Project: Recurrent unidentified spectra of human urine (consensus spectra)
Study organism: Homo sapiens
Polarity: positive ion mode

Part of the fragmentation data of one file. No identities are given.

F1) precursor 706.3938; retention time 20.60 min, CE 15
(706.393,519)
(593.334,999)
(414.215,91)
(248.168,285)
(231.142,62)

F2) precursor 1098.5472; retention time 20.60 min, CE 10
(558.291,127)
(542.266,111)
(541.263,855)
(366.234,98)
(365.231,999)
(347.221,141)
(329.210,31)

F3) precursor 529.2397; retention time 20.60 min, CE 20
(353.230,672)
(353.174,27)
(353.136,31)
(353.087,32)
(335.219,22)
(317.175,36)
(293.175,297)
(277.070,37)
(275.164,999)
(257.154,106)
(247.169,53)
(177.091,115)
(161.060,29)
(61.040,113)

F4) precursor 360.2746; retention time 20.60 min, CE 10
(360.275,999)
(283.190,5)

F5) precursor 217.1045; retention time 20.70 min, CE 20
(217.105,999)

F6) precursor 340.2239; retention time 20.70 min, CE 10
(340.224,999)
(323.197,256)
(317.164,8)
(299.020,9)

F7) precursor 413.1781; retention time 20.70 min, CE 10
(413.178,999)
(395.207,12)
(395.171,6)
(339.268,18)
(338.256,58)
(337.252,169)
(320.245,10)
(319.242,37)
(304.190,11)
(238.150,20)
(237.184,29)
(237.146,217)
(236.136,23)
(235.133,15)
(227.143,7)
(221.153,6)
(219.174,13)
(219.138,7)
(209.132,6)
(201.164,13)
(175.148,5)
(161.132,6)
(158.081,14)
(76.039,16)

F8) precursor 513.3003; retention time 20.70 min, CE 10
(513.300,999)
(467.160,29)
(459.237,23)
(415.304,285)
(400.112,19)
(389.147,119)
(337.237,60)
(337.165,89)
(319.227,36)
(301.218,27)
(247.152,21)
(230.250,23)
(224.771,22)
(206.051,16)
(195.076,44)
(169.180,21)
(83.017,19)
(64.091,22)

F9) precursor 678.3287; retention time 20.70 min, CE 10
(678.329,999)
(674.095,24)
(670.899,24)
(660.321,26)
(623.030,25)
(452.387,25)
(409.260,23)
(389.116,22)
(357.072,27)
(274.967,18)
(273.217,24)
(248.169,205)
(222.032,29)
(204.001,19)
(197.767,27)
(184.159,13)
(161.871,18)
(95.871,25)
(51.995,13)

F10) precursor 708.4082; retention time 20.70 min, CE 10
(595.348,999)
(519.808,22)
(444.162,27)
(406.778,23)
(356.735,20)
(234.148,23)
(63.019,22)

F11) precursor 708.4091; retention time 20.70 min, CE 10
(595.349,999)
(544.977,33)
(511.019,36)
(385.217,31)
(316.328,33)
(303.809,33)
(303.232,35)
(293.110,30)
(232.767,33)
(213.960,33)
(198.042,32)
(163.838,30)
(141.976,22)
(127.980,32)
(120.945,34)
(96.872,37)
(87.873,32)

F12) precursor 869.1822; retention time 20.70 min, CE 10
(517.116,999)
(516.120,21)
(463.054,77)
(408.993,21)

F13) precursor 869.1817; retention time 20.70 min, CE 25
(517.117,154)
(515.118,26)
(473.127,999)
(463.053,21)
(401.053,24)
(347.043,26)
(316.036,61)
(307.048,64)
(306.040,216)
(305.033,31)
(289.037,25)
(288.029,88)
(275.022,25)
(261.043,180)
(185.096,32)

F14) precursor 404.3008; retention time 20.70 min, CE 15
(404.301,999)
(386.201,37)
(345.060,30)
(318.904,24)
(263.165,32)
(261.102,23)
(248.072,23)
(235.040,20)
(229.087,35)
(228.103,35)
(210.084,13)
(185.096,31)
(179.950,23)
(178.228,30)
(146.834,22)
(123.117,14)
(76.104,24)

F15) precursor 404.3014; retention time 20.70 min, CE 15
(404.301,999)
(386.199,20)
(381.196,16)
(381.159,18)
(363.151,19)
(363.127,16)
(358.206,17)
(339.306,16)
(305.988,9)
(250.995,17)
(228.824,9)
(193.123,19)
(193.092,9)
(135.125,14)
(125.116,9)
(119.009,16)
(109.052,14)
(105.951,15)
(53.900,9)

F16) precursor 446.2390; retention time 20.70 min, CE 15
(443.427,64)
(428.279,999)
(428.246,85)
(428.204,78)
(423.094,63)
(411.201,79)
(410.268,644)
(405.207,73)
(393.190,91)
(386.062,88)
(381.858,58)
(371.257,178)
(366.208,68)
(353.248,374)
(335.237,588)
(330.087,312)
(317.226,102)
(270.068,95)
(253.179,101)
(235.169,409)
(201.046,92)
(189.163,156)
(185.095,82)

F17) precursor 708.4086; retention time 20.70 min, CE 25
(595.349,999)
(470.265,248)
(416.231,25)

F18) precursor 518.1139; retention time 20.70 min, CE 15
(518.114,999)
(488.123,16)
(474.127,361)
(430.140,18)
(389.738,18)
(388.142,19)
(360.150,19)
(354.313,19)
(324.159,35)
(307.190,21)
(289.028,21)
(285.968,18)
(262.040,26)
(214.964,17)
(208.896,18)
(180.154,14)
(154.817,19)
(104.957,17)
(93.983,18)
(85.034,18)
(63.920,17)

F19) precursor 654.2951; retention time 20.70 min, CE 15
(248.168,999)
(231.141,230)

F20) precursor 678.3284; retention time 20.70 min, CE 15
(678.328,999)
(654.238,39)
(636.646,35)
(618.524,36)
(518.255,43)
(505.578,34)
(502.295,77)
(484.840,38)
(466.061,41)
(455.940,40)
(444.203,74)
(348.378,39)
(312.041,43)
(266.018,40)
(248.169,221)
(205.181,35)
(188.168,27)
(156.080,37)
(139.082,36)
(102.977,37)
(98.985,35)
(85.952,40)
(58.073,21)
(56.914,22)

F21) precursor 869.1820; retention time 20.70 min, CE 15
(517.116,999)
(516.119,22)
(473.126,164)
(463.054,97)
(408.991,21)
(261.042,40)

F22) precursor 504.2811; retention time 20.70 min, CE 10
(504.281,999)
(328.249,29)
(328.191,12)
(328.155,13)
(227.070,8)

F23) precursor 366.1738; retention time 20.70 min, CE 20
(366.178,560)
(348.162,71)
(343.180,92)
(325.110,82)
(325.073,52)
(324.147,77)
(322.183,91)
(320.168,464)
(307.152,130)
(306.153,445)
(306.110,59)
(303.112,67)
(286.144,61)
(285.101,198)
(277.126,85)
(267.091,59)
(260.165,56)
(260.147,80)
(191.089,63)
(160.061,999)
(158.045,72)
(142.050,54)
(138.055,69)
(129.996,49)
(116.071,68)
(114.055,69)
(98.060,56)
(95.086,67)

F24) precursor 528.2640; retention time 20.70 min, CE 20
(528.256,65)
(520.536,40)
(505.268,40)
(505.224,50)
(487.255,48)
(448.308,36)
(430.295,999)
(412.285,51)
(402.209,41)
(365.314,42)
(355.263,274)
(352.219,92)
(352.187,61)
(352.153,145)
(337.253,78)
(317.248,56)
(317.209,40)
(315.231,38)
(309.258,174)
(299.237,169)
(281.227,96)
(247.290,42)
(205.815,40)
(163.924,41)
(154.035,37)
(114.066,106)
(76.891,44)
(50.915,36)

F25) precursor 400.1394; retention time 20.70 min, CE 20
(400.139,137)
(224.107,39)
(107.049,999)

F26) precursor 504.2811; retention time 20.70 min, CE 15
(504.281,999)
(329.136,14)
(328.249,181)
(328.190,19)
(328.155,24)
(293.211,5)
(269.175,14)
(227.070,35)

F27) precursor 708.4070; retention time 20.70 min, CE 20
(675.259,21)
(609.524,20)
(595.349,999)
(551.480,21)
(491.766,20)
(489.350,20)
(470.265,28)
(453.826,21)
(214.141,21)
(197.039,21)
(133.086,36)
(129.090,22)
(89.060,30)
(51.066,22)

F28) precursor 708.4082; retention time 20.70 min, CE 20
(595.349,999)
(133.086,31)
(89.060,34)

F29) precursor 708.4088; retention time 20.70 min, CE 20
(621.080,35)
(617.607,28)
(595.405,38)
(595.349,999)
(566.850,27)
(564.381,29)
(372.949,32)
(357.024,31)
(353.359,31)
(334.228,29)
(289.867,32)
(271.119,32)
(228.161,36)
(83.895,30)

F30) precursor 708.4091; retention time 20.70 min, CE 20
(632.336,54)
(595.350,999)
(578.820,59)
(575.298,63)
(490.388,60)
(448.094,55)
(441.882,59)
(351.780,62)
(336.235,61)
(266.198,49)
(205.799,30)
(193.234,55)
(162.174,58)
(135.117,36)
(128.147,62)
(126.885,52)
(124.985,55)
(105.082,56)
(89.060,58)
(54.907,58)
(52.931,51)

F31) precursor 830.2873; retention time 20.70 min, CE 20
(729.562,41)
(719.070,40)
(687.075,40)
(649.881,37)
(543.689,40)
(455.443,38)
(434.042,37)
(424.162,65)
(396.892,33)
(350.427,24)
(248.168,49)
(248.129,107)
(231.102,999)
(186.010,22)
(185.096,130)
(157.957,35)
(151.998,36)
(126.925,27)
(102.888,39)
(64.020,20)

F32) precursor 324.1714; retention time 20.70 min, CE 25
(324.171,999)
(301.095,5)
(283.086,12)
(283.064,6)
(280.062,15)
(279.113,22)
(278.852,32)
(278.100,7)
(277.853,41)
(277.313,5)
(268.707,5)
(260.841,17)
(259.880,10)
(259.843,34)
(255.897,15)
(252.126,11)
(251.118,15)
(241.871,9)
(239.096,8)
(211.782,6)
(182.082,7)
(178.228,13)
(165.074,8)
(164.071,6)
(163.003,12)
(144.992,14)

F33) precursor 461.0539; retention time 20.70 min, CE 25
(451.201,33)
(433.190,37)
(419.176,28)
(403.049,65)
(401.034,99)
(399.053,29)
(385.038,189)
(373.039,203)
(363.185,36)
(357.043,300)
(345.043,999)
(339.033,33)
(336.146,29)
(336.108,80)
(331.027,42)
(327.032,153)
(303.033,152)
(301.052,31)
(299.037,109)
(287.037,82)
(285.185,37)
(285.147,922)
(284.193,45)
(259.042,73)
(241.032,53)
(202.964,27)
(185.097,428)
(133.102,33)

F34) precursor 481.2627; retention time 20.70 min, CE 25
(481.263,999)
(475.817,25)
(416.733,14)
(348.794,13)
(346.079,22)
(346.039,31)
(333.753,21)
(330.709,17)
(305.133,13)
(305.082,43)
(242.868,13)
(231.137,22)
(50.952,20)

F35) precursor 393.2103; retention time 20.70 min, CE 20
(393.210,999)

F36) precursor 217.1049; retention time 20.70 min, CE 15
(217.159,16)
(217.105,999)

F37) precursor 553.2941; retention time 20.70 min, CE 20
(553.294,999)
(424.252,9)
(392.279,8)
(390.263,7)
(378.262,6)
(377.229,24)
(376.248,35)
(332.193,15)
(331.190,124)
(229.158,13)
(211.147,6)
(201.163,25)
(187.147,15)
(164.037,22)
(157.049,5)
(144.101,14)
(130.085,76)
(130.049,10)
(122.026,7)
(85.027,65)
(60.080,26)

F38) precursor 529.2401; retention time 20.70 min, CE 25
(353.230,999)
(353.175,43)
(353.088,38)
(335.220,28)
(293.176,76)
(277.071,28)
(275.165,546)
(257.154,122)
(247.170,65)
(177.091,180)
(161.060,28)
(137.060,21)
(61.040,95)

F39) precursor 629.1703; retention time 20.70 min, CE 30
(385.060,68)
(383.080,26)
(357.065,29)
(341.070,24)
(259.080,89)
(250.075,999)
(232.105,28)
(231.101,279)
(185.096,195)

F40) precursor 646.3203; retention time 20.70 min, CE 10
(646.320,999)
(470.288,238)

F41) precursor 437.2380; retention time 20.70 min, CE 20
(437.237,999)
(261.183,138)
(261.147,155)
(243.196,17)
(225.185,156)
(217.033,33)
(207.175,120)
(199.022,18)
(189.164,49)
(179.180,18)

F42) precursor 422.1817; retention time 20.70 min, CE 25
(167.086,999)

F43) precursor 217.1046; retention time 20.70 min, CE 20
(217.105,999)

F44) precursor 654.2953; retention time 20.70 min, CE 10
(248.168,999)
(231.141,66)

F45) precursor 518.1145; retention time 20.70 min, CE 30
(518.115,50)
(474.126,162)
(444.114,40)
(430.134,83)
(428.119,133)
(402.104,42)
(378.160,46)
(360.149,89)
(360.103,61)
(342.092,41)
(331.062,47)
(330.054,47)
(318.042,34)
(308.046,271)
(307.038,389)
(306.038,84)
(305.032,31)
(290.035,527)
(289.027,683)
(280.051,78)
(278.035,58)
(276.020,66)
(263.048,41)
(262.040,999)
(261.033,91)
(260.025,215)
(185.096,800)
(114.066,37)

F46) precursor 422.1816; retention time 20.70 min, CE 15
(167.086,999)

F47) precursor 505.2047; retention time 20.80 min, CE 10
(505.204,999)
(329.172,27)

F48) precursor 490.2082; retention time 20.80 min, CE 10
(490.204,623)
(385.060,61)
(361.834,55)
(361.082,57)
(347.726,63)
(314.233,77)
(314.176,999)
(300.946,65)
(297.206,85)
(275.926,51)
(260.955,64)
(259.759,53)
(229.086,104)
(203.933,36)
(184.998,61)
(178.227,144)
(165.115,53)

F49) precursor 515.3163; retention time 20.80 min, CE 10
(515.316,999)
(474.132,11)
(455.159,9)
(419.317,9)
(396.216,10)
(342.852,8)
(342.372,10)
(340.158,8)
(339.254,16)
(339.088,10)
(323.187,13)
(321.244,12)
(315.038,8)
(303.233,10)
(241.929,10)
(156.122,9)
(130.976,9)
(58.949,10)

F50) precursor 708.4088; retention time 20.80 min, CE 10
(595.349,999)

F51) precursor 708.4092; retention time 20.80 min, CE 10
(685.402,57)
(639.455,53)
(611.659,57)
(595.350,999)
(592.325,79)
(577.399,53)
(503.111,36)
(478.913,56)
(468.717,47)
(456.439,54)
(424.215,48)
(365.704,57)
(339.163,58)
(253.078,62)
(199.026,54)
(178.214,32)
(163.997,49)
(128.978,56)
(91.902,31)
